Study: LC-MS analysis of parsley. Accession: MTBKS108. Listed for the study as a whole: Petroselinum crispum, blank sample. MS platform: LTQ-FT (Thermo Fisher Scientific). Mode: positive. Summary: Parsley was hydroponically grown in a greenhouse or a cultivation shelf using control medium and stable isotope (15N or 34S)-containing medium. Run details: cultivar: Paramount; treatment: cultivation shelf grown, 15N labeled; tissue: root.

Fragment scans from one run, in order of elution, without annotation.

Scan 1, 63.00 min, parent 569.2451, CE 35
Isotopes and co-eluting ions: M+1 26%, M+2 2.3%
MAJOR (> 50 %) at m/z 551.2875.
MODERATE (15–50 %) at m/z 293.2014 / 421.2472 / 552.2870 / 439.2773.
MINOR (≤ 15 %) at m/z 403.2765 / 475.3002 / 405.2288 / 389.2062 / 493.2302.

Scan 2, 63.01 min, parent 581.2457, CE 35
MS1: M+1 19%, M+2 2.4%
MAJOR (> 50 %) at m/z 563.2860 / 285.1958 / 415.1263.
MODERATE (15–50 %) at m/z 433.1758 / 287.1593 / 487.1940 / 417.2918 / 451.2239.
MINOR (≤ 15 %) at m/z 562.1992 / 519.2498.

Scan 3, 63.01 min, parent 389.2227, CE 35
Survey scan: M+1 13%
MAJOR (> 50 %) at m/z 371.3086.
MODERATE (15–50 %) at m/z 259.1053 / 227.1412 / 215.1753 / 361.2957.
MINOR (≤ 15 %) at m/z 241.2243 / 345.3997 / 261.1562 / 343.2850 / 325.3154.

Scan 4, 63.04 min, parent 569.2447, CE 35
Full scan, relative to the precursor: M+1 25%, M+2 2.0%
MAJOR (> 50 %) at m/z 551.3179 / 293.2023.
MODERATE (15–50 %) at m/z 421.2709 / 439.2502 / 550.5193 / 403.3706.
MINOR (≤ 15 %) at m/z 405.4126 / 493.3333 / 475.3844 / 275.2316.

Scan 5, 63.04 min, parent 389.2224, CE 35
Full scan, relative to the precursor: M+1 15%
MAJOR (> 50 %) at m/z 371.2378.
MODERATE (15–50 %) at m/z 259.2947 / 227.0436 / 215.1536 / 361.3111.
MINOR (≤ 15 %) at m/z 241.2347 / 345.3734 / 353.2502 / 343.3091 / 130.9572.

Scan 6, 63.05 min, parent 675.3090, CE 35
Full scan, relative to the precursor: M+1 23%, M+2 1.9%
MAJOR (> 50 %) at m/z 643.2436.

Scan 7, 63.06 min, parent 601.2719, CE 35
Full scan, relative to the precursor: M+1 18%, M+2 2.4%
MAJOR (> 50 %) at m/z 471.2905.
MODERATE (15–50 %) at m/z 569.2012 / 583.3715 / 470.6541.
MINOR (≤ 15 %) at m/z 453.2773 / 525.2514 / 551.3522 / 439.1836 / 367.2613 / 323.2604.

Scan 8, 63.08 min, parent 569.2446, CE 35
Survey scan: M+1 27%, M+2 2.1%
MAJOR (> 50 %) at m/z 551.4066 / 293.1755.
MODERATE (15–50 %) at m/z 421.1521 / 439.3333 / 550.4527 / 403.3624 / 405.1493.
MINOR (≤ 15 %) at m/z 493.2947 / 475.2493 / 275.1414.

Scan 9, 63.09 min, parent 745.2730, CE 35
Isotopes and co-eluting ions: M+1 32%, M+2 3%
MAJOR (> 50 %) at m/z 597.3196.
MODERATE (15–50 %) at m/z 615.3034 / 596.5333.
MINOR (≤ 15 %) at m/z 614.4529 / 727.3934.

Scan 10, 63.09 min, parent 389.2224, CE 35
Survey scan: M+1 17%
MAJOR (> 50 %) at m/z 371.2211.
MODERATE (15–50 %) at m/z 259.2659 / 227.0346 / 215.1727 / 361.2341.
MINOR (≤ 15 %) at m/z 345.2985 / 353.2244 / 241.2290 / 343.3041 / 130.9768.

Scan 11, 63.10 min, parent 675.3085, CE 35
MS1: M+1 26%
MAJOR (> 50 %) at m/z 643.2180.

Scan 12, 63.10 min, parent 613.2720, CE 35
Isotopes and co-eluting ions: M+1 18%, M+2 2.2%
MAJOR (> 50 %) at m/z 595.4169.
MODERATE (15–50 %) at m/z 421.2587 / 403.2924 / 275.2879 / 594.7769 / 273.2075.
MINOR (≤ 15 %) at m/z 317.2270 / 577.3159 / 175.0575 / 465.3068.

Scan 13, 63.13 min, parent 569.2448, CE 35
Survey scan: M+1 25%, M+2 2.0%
MAJOR (> 50 %) at m/z 551.3560 / 293.2189.
MODERATE (15–50 %) at m/z 421.2416 / 439.1592 / 550.5914 / 493.3278 / 403.3662.
MINOR (≤ 15 %) at m/z 475.2766 / 405.3761 / 277.0763.

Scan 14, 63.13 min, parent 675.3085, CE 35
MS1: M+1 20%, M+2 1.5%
MAJOR (> 50 %) at m/z 643.1884.

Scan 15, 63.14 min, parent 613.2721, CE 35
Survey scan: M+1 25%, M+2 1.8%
MAJOR (> 50 %) at m/z 595.3570.
MODERATE (15–50 %) at m/z 421.2414 / 403.3301 / 273.1729 / 275.2148 / 594.4139.
MINOR (≤ 15 %) at m/z 465.1892 / 321.2080 / 567.4100 / 577.4072.

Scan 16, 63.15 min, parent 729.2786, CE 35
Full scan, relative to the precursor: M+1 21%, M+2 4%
MAJOR (> 50 %) at m/z 599.3007.
MODERATE (15–50 %) at m/z 598.4927 / 277.2944.
MINOR (≤ 15 %) at m/z 323.1846 / 453.2673 / 581.3699 / 435.2693 / 710.3920 / 711.4274.

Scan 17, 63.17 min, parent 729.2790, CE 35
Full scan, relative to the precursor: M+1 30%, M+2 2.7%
MAJOR (> 50 %) at m/z 599.2659.
MODERATE (15–50 %) at m/z 598.3937 / 277.2046.
MINOR (≤ 15 %) at m/z 453.1797 / 323.1462 / 581.4234 / 711.3735 / 435.3199 / 710.2003.

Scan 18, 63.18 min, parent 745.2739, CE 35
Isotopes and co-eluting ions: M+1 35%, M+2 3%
MAJOR (> 50 %) at m/z 597.3292.
MODERATE (15–50 %) at m/z 615.2512 / 598.3084.
MINOR (≤ 15 %) at m/z 616.2866 / 727.2559.

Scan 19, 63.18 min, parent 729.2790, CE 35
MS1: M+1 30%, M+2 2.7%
MAJOR (> 50 %) at m/z 599.2811.
MODERATE (15–50 %) at m/z 600.2908.
MINOR (≤ 15 %) at m/z 453.2189 / 277.2018 / 323.0649 / 581.3047 / 711.3137 / 435.1938.

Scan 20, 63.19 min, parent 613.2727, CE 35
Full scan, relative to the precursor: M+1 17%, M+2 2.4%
MAJOR (> 50 %) at m/z 595.4763.
MODERATE (15–50 %) at m/z 421.2280 / 403.1565 / 594.8726 / 567.2625 / 275.1906 / 273.1397 / 465.3814.
MINOR (≤ 15 %) at m/z 181.0893 / 317.2050.

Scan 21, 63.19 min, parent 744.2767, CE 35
MAJOR (> 50 %) at m/z 596.3454.
MODERATE (15–50 %) at m/z 614.2758 / 597.4456 / 613.2701 / 595.5071.
MINOR (≤ 15 %) at m/z 615.3004 / 726.3699 / 667.2695 / 725.2993.

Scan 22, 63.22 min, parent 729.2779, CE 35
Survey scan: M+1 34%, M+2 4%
MAJOR (> 50 %) at m/z 599.3141.
MODERATE (15–50 %) at m/z 598.4991 / 277.1942.
MINOR (≤ 15 %) at m/z 453.1690 / 323.2022 / 581.4264 / 711.3632 / 435.2171.

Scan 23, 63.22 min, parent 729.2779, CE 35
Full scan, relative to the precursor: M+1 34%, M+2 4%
MAJOR (> 50 %) at m/z 599.2882.
MODERATE (15–50 %) at m/z 600.2647.
MINOR (≤ 15 %) at m/z 453.2372 / 277.2064 / 323.0964 / 581.3431 / 711.3298 / 435.1778.

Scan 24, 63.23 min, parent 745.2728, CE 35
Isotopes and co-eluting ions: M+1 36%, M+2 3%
MAJOR (> 50 %) at m/z 597.3215 / 615.2263.
MODERATE (15–50 %) at m/z 598.3389.
MINOR (≤ 15 %) at m/z 616.2622 / 727.3386.

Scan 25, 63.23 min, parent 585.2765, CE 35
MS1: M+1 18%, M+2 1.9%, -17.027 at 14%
MAJOR (> 50 %) at m/z 437.3429.
MODERATE (15–50 %) at m/z 455.3066.
MINOR (≤ 15 %) at m/z 436.4630 / 553.3338 / 509.3152 / 567.4227.

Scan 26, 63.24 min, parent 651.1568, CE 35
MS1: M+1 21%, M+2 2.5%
MAJOR (> 50 %) at m/z 271.1060 / 519.1356.
MINOR (≤ 15 %) at m/z 565.1275.

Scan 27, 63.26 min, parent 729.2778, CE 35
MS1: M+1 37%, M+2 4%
MAJOR (> 50 %) at m/z 599.2665.
MINOR (≤ 15 %) at m/z 600.2678 / 453.2159 / 277.1865 / 323.1523 / 581.3036 / 711.2971 / 435.1677 / 529.2883.

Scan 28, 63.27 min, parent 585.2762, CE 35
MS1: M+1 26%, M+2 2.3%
MAJOR (> 50 %) at m/z 437.3141.
MODERATE (15–50 %) at m/z 455.2403.
MINOR (≤ 15 %) at m/z 436.5043 / 509.3611 / 553.3839.

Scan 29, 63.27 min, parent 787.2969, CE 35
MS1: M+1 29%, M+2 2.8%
MAJOR (> 50 %) at m/z 657.3585.
MODERATE (15–50 %) at m/z 656.5291 / 639.4218.
MINOR (≤ 15 %) at m/z 329.1620 / 581.3693 / 457.2483 / 638.4393 / 511.3639.

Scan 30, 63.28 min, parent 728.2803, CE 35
MAJOR (> 50 %) at m/z 598.2427.
MODERATE (15–50 %) at m/z 709.2919 / 599.3735 / 710.3829 / 277.2409.
MINOR (≤ 15 %) at m/z 452.1652 / 322.0880 / 580.3142.
